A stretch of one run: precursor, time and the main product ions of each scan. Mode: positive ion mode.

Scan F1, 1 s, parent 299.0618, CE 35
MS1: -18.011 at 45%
over 60%	299.0614
25 to 60%	266.9988 / 268.9961 / 281.0508 / 283.0300 / 283.0482 / 285.0275
5 to 25%	73.0465 / 91.0570 / 225.0427 / 227.0396 / 265.0195 / 267.0168
up to 5%	75.0433 / 93.0538 / 229.0186 / 267.9995 / 284.0307

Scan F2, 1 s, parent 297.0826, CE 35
over 60%	266.9994 / 281.0515 / 283.0307
25 to 60%	73.0467
5 to 25%	91.0572 / 225.0432 / 265.0202
up to 5%	227.0223 / 229.0016

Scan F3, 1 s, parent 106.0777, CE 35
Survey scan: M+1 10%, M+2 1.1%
over 60%	91.0541
5 to 25%	65.0385 / 106.0776

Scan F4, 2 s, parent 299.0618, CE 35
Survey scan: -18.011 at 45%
over 60%	73.9424 / 89.9458 / 196.1305 / 232.1066

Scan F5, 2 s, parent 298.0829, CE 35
over 60%	267.9996 / 282.0519 / 284.0310
5 to 25%	73.0466 / 91.0572 / 225.0432 / 226.0435 / 266.0204 / 266.9993 / 281.0513 / 283.0306
up to 5%	74.0462 / 92.0568

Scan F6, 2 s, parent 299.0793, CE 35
over 60%	281.0518 / 283.0311
25 to 60%	266.9998
5 to 25%	73.0468 / 91.0574 / 225.0435 / 265.0204 / 268.9970 / 283.0490 / 285.0284

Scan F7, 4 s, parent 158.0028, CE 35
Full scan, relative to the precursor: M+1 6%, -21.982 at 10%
over 60%	97.0075 / 106.9918 / 125.0025
25 to 60%	78.9969 / 111.9682
5 to 25%	54.9468 / 60.9864 / 70.9416 / 129.9788
up to 5%	112.0755

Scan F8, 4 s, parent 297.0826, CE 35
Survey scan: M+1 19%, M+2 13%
over 60%	266.9995 / 283.0309
5 to 25%	73.0467 / 91.0573 / 225.0432 / 227.0225 / 229.0018 / 265.0201 / 281.0512

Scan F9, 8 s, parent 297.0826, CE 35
over 60%	266.9996 / 281.0516 / 283.0309
25 to 60%	73.0467
5 to 25%	91.0573 / 225.0433 / 265.0203
up to 5%	227.0226 / 229.0018

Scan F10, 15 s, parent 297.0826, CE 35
over 60%	266.9993 / 283.0306
25 to 60%	73.0468 / 91.0573 / 225.0432 / 281.0512
5 to 25%	265.0199
up to 5%	227.0223 / 229.0017

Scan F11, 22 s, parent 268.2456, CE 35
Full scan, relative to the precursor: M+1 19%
over 60%	136.0619
25 to 60%	75.0261 / 77.0417 / 91.0574 / 93.0366 / 245.2302
5 to 25%	59.0312 / 61.0104 / 73.0468 / 79.0209 / 87.0626 / 105.0732 / 133.1043 / 227.2195
up to 5%	97.1012 / 111.1170 / 119.0887 / 175.1516

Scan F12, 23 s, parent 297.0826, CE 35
over 60%	266.9995 / 283.0309
25 to 60%	73.0468 / 91.0574 / 225.0434 / 281.0515
5 to 25%	227.0227 / 229.0020 / 265.0202

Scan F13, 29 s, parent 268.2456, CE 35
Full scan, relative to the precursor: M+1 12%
over 60%	136.0618
25 to 60%	75.0260 / 77.0416 / 91.0573 / 93.0366 / 245.2300
5 to 25%	59.0311 / 61.0103 / 73.0467 / 79.0209 / 105.0730 / 119.0888 / 133.1044 / 147.1201
up to 5%	97.1010

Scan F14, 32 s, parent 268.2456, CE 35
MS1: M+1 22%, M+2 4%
over 60%	136.0617
25 to 60%	75.0260 / 77.0416 / 91.0573 / 93.0365 / 245.2300
5 to 25%	59.0311 / 61.0103 / 73.0467 / 79.0209 / 105.0730 / 119.0887 / 133.1042 / 147.1201
up to 5%	95.0157 / 97.1012 / 111.1167 / 161.1355

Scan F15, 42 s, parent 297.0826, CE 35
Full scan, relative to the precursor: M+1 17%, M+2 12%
over 60%	266.9995 / 281.0515 / 283.0308
25 to 60%	73.0468
5 to 25%	91.0574 / 225.0434 / 265.0202
up to 5%	209.0118 / 227.0226 / 229.0018

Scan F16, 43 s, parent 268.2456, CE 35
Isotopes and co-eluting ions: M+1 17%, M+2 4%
over 60%	136.0618
25 to 60%	59.0311 / 73.0468 / 75.0260 / 77.0416 / 91.0573 / 93.0366
5 to 25%	61.0103 / 79.0209 / 87.0624 / 105.0730 / 227.2195 / 245.2301
up to 5%	97.1011 / 119.0887 / 133.1045 / 147.1203 / 161.1355

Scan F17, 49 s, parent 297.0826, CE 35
over 60%	266.9992 / 281.0512 / 283.0305
25 to 60%	73.0468
5 to 25%	91.0574 / 225.0432 / 265.0199
up to 5%	227.0223 / 229.0019

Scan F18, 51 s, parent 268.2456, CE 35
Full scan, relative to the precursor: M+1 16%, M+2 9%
over 60%	136.0616
25 to 60%	59.0310 / 73.0466 / 75.0259 / 77.0416 / 91.0572 / 93.0365 / 245.2298
5 to 25%	61.0103 / 79.0208 / 87.0622 / 105.0729 / 119.0885 / 227.2191
up to 5%	147.1199

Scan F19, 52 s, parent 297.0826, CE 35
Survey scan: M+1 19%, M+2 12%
over 60%	266.9993 / 281.0514 / 283.0307
25 to 60%	73.0466 / 225.0431 / 265.0201
5 to 25%	91.0572 / 227.0224 / 229.0016

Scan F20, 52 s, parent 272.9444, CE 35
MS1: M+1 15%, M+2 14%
over 60%	90.9766
5 to 25%	118.9716 / 204.9572

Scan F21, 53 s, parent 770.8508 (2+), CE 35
over 60%	226.9518
25 to 60%	362.9270 / 430.9143
5 to 25%	158.9642 / 498.9020 / 566.8892

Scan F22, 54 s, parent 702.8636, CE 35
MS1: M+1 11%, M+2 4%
over 60%	226.9517
25 to 60%	90.9766 / 158.9641 / 362.9266 / 430.9139
5 to 25%	294.9392
up to 5%	498.9013

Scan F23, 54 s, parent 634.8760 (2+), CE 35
over 60%	226.9517
25 to 60%	158.9641 / 362.9265 / 430.9138

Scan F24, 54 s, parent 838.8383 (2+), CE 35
over 60%	226.9519
25 to 60%	158.9642 / 362.9271 / 430.9145 / 566.8895
5 to 25%	498.9022 / 634.8768 / 702.8642
up to 5%	294.9395

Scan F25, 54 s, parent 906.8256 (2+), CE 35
over 60%	226.9518
25 to 60%	362.9268 / 430.9142 / 498.9018 / 566.8888
5 to 25%	158.9641 / 294.9394 / 634.8762 / 702.8639

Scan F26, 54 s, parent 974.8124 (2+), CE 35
over 60%	226.9518
25 to 60%	362.9268 / 430.9142 / 566.8888
5 to 25%	158.9641 / 294.9393 / 498.9018 / 634.8762 / 702.8638 / 770.8506

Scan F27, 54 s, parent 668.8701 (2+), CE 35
over 60%	226.9518
25 to 60%	158.9641 / 362.9269 / 430.9143
5 to 25%	498.9021 / 566.8893 / 634.8766 / 702.8639
up to 5%	294.9395

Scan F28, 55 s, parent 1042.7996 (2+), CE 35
over 60%	226.9519
25 to 60%	362.9271 / 430.9145 / 702.8644
5 to 25%	158.9642 / 294.9394 / 498.9022 / 566.8895 / 634.8767 / 770.8519 / 838.8389 / 1042.8003 / 1110.7880
up to 5%	906.8261 / 974.8138 / 1178.7740

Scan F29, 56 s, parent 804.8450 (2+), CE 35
over 60%	226.9519
25 to 60%	158.9642 / 362.9272 / 430.9146 / 486.8105 / 690.7730
5 to 25%	178.2848 / 350.8354 / 418.8231 / 436.8337 / 498.9023 / 554.7978 / 566.8895 / 622.7855 / 634.8768 / 702.8647 / 770.8519 / 838.8391

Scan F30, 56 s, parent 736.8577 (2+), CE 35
over 60%	226.9519
25 to 60%	158.9642 / 362.9271 / 430.9145 / 622.7851
5 to 25%	178.2842 / 350.8353 / 368.8459 / 418.8229 / 436.8334 / 486.8104 / 498.9023 / 554.7975 / 566.8895 / 634.8766 / 690.7726 / 702.8643 / 770.8516

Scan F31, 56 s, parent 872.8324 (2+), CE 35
over 60%	226.9519 / 418.8229 / 486.8105 / 554.7980 / 758.7604
25 to 60%	362.9272 / 430.9147 / 622.7856 / 690.7728
5 to 25%	158.9642 / 350.8354 / 368.8458 / 436.8336 / 498.9023 / 566.8901 / 702.8654 / 826.7471 / 838.8388

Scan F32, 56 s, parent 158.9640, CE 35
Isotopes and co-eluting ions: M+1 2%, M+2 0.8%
over 60%	90.9765
5 to 25%	131.1178

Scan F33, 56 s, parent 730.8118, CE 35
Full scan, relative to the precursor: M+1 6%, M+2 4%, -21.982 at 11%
over 60%	254.9019 / 322.8901
25 to 60%	186.9138 / 458.8666 / 526.8547
5 to 25%	90.9773 / 216.9247 / 226.9538 / 390.8783 / 594.8428
up to 5%	158.9654 / 322.8668

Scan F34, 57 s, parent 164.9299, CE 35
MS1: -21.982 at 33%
over 60%	164.9301
25 to 60%	62.9816

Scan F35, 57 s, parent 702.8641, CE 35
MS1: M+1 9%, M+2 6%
over 60%	226.9518
25 to 60%	90.9767 / 158.9641 / 244.8708 / 362.9266 / 430.9140
5 to 25%	186.9123 / 216.9228 / 246.8679 / 254.8995 / 302.8296 / 304.8267 / 312.8583 / 314.8556 / 322.8871 / 498.7598 / 508.7885 / 566.7473

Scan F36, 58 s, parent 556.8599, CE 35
over 60%	216.9229 / 226.9518 / 244.8709
25 to 60%	80.9476 / 90.9764 / 158.9640 / 186.9121 / 246.8681 / 302.8300 / 304.8272 / 312.8585 / 352.8984 / 488.7332
5 to 25%	283.0701 / 314.8555 / 362.7859 / 420.7448 / 430.7736

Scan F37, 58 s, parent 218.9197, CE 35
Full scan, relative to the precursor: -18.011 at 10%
over 60%	82.9448
25 to 60%	90.9765
5 to 25%	98.9189 / 180.9042
up to 5%	80.9476

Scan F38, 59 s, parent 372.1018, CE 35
over 60%	73.0466 / 286.0102 / 356.0709
25 to 60%	80.9476 / 91.0571 / 285.0098
5 to 25%	74.0462 / 74.0500 / 82.9446 / 92.0567 / 92.0604 / 196.8650 / 256.8209 / 267.9994 / 268.9785 / 269.9785 / 300.0627
up to 5%	138.9062

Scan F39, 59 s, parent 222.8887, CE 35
over 60%	164.9301 / 209.0117
5 to 25%	62.9818 / 73.0468 / 91.0574 / 96.9218 / 191.0010 / 207.0323

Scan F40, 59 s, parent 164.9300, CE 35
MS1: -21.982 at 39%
over 60%	164.9301
25 to 60%	62.9816

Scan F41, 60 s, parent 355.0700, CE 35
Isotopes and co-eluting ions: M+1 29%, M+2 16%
over 60%	73.0467 / 91.0572 / 286.0099
25 to 60%	269.9785 / 285.0097
5 to 25%	74.0462 / 74.0500 / 92.0568 / 92.0605 / 164.9300 / 180.9040 / 267.9992 / 268.9783

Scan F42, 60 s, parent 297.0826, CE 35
over 60%	266.9992 / 281.0513 / 283.0305
25 to 60%	73.0468 / 225.0432 / 265.0199
5 to 25%	91.0574 / 180.9041 / 227.0225
up to 5%	59.0604 / 209.0117 / 229.0016

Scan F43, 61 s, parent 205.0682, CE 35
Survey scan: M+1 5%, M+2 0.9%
over 60%	205.0685
up to 5%	93.0697 / 102.1400 / 105.0700 / 116.9288 / 158.9633 / 176.9741 / 186.9583

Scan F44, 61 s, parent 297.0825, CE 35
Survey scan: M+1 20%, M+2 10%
over 60%	281.0516 / 283.0309
25 to 60%	266.9995
5 to 25%	73.0468 / 91.0574 / 225.0433 / 265.0203 / 268.9969 / 283.0489 / 285.0284

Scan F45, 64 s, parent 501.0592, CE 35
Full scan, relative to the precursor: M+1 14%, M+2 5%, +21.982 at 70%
over 60%	403.0828
5 to 25%	120.9873 / 177.0137 / 305.0848

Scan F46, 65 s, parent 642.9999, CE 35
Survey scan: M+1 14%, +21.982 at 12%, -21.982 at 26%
over 60%	403.0824
25 to 60%	642.9995
5 to 25%	120.9871 / 164.9296 / 177.0134 / 305.0843 / 523.0409 / 545.0226
up to 5%	104.9925 / 403.1129 / 624.9882

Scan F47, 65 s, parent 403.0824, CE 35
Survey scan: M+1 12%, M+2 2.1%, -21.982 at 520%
over 60%	403.0823
25 to 60%	177.0135
5 to 25%	104.9923 / 120.9872 / 305.0845
up to 5%	116.9923 / 131.9793 / 135.0028 / 147.0030 / 156.9875 / 159.0028 / 165.0137 / 203.0526 / 205.0084 / 225.0349 / 245.0630 / 267.0450 / 283.0700

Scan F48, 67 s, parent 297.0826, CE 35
over 60%	266.9997 / 283.0311
25 to 60%	73.0467 / 91.0573 / 225.0434 / 281.0516
5 to 25%	227.0228 / 229.0020 / 265.0203

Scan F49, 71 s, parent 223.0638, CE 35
over 60%	210.0118
5 to 25%	73.0466 / 91.0573 / 192.0010 / 208.0322 / 209.0117 / 211.9910

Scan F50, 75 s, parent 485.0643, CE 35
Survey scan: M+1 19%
over 60%	365.1057
5 to 25%	185.0423 / 203.0528
up to 5%	142.9482

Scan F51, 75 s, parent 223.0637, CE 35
over 60%	210.0119
5 to 25%	73.0467 / 91.0573 / 192.0011 / 208.0328 / 209.0118
up to 5%	211.9906

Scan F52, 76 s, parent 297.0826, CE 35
over 60%	266.9995 / 283.0309
25 to 60%	73.0469 / 91.0574 / 225.0434 / 281.0515
5 to 25%	227.0226 / 229.0019 / 265.0201

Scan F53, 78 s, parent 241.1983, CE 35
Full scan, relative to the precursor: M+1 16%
over 60%	75.0261 / 93.0366
25 to 60%	241.1989
5 to 25%	81.0699 / 115.0574 / 142.9483 / 213.1676 / 225.0436

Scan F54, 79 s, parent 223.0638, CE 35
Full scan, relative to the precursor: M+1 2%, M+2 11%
over 60%	210.0120
5 to 25%	73.0467 / 91.0573 / 192.0011 / 208.0327 / 209.0119
up to 5%	152.0236 / 211.9911

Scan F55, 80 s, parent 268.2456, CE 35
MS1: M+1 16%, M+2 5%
over 60%	136.0618
25 to 60%	75.0260 / 77.0417 / 91.0573 / 245.2300
5 to 25%	59.0311 / 61.0103 / 73.0467 / 79.0209 / 87.0626 / 93.0366 / 105.0731 / 227.2197 / 250.8810
up to 5%	69.0697 / 111.1168 / 119.0887 / 175.1517

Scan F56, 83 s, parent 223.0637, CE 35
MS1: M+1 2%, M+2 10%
over 60%	209.0120 / 211.0090
5 to 25%	73.0468 / 91.0574 / 95.0856 / 191.0014 / 207.0327
up to 5%	81.0701 / 151.0242 / 192.9983 / 212.9879

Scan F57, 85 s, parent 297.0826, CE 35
over 60%	266.9997 / 283.0310
25 to 60%	73.0467 / 91.0573 / 225.0434 / 281.0516
5 to 25%	227.0226 / 265.0202
up to 5%	229.0019

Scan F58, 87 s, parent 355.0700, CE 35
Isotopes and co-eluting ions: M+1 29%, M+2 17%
over 60%	73.0468 / 91.0573 / 286.0105
25 to 60%	269.9790 / 285.0103
5 to 25%	74.0463 / 74.0501 / 92.0569 / 92.0606 / 268.9788 / 304.0211
up to 5%	267.9995

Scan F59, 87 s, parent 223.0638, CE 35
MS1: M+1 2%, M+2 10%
over 60%	209.0117 / 211.0087
5 to 25%	73.0467 / 91.0571 / 191.0009 / 207.0322
up to 5%	95.0856 / 151.0244 / 192.9978 / 214.9859

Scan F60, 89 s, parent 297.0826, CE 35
over 60%	266.9993 / 281.0514 / 283.0306
25 to 60%	73.0467 / 225.0431
5 to 25%	91.0572 / 229.0016 / 265.0201
up to 5%	209.0118 / 227.0225

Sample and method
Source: Homo sapiens
Instrument: Thermo Orbitrap Fusion Lumos Tribrid
Clinical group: leukemia
Material: pre-infusion CD19 CAR-T cells
Method: reversed-phase positive mode
This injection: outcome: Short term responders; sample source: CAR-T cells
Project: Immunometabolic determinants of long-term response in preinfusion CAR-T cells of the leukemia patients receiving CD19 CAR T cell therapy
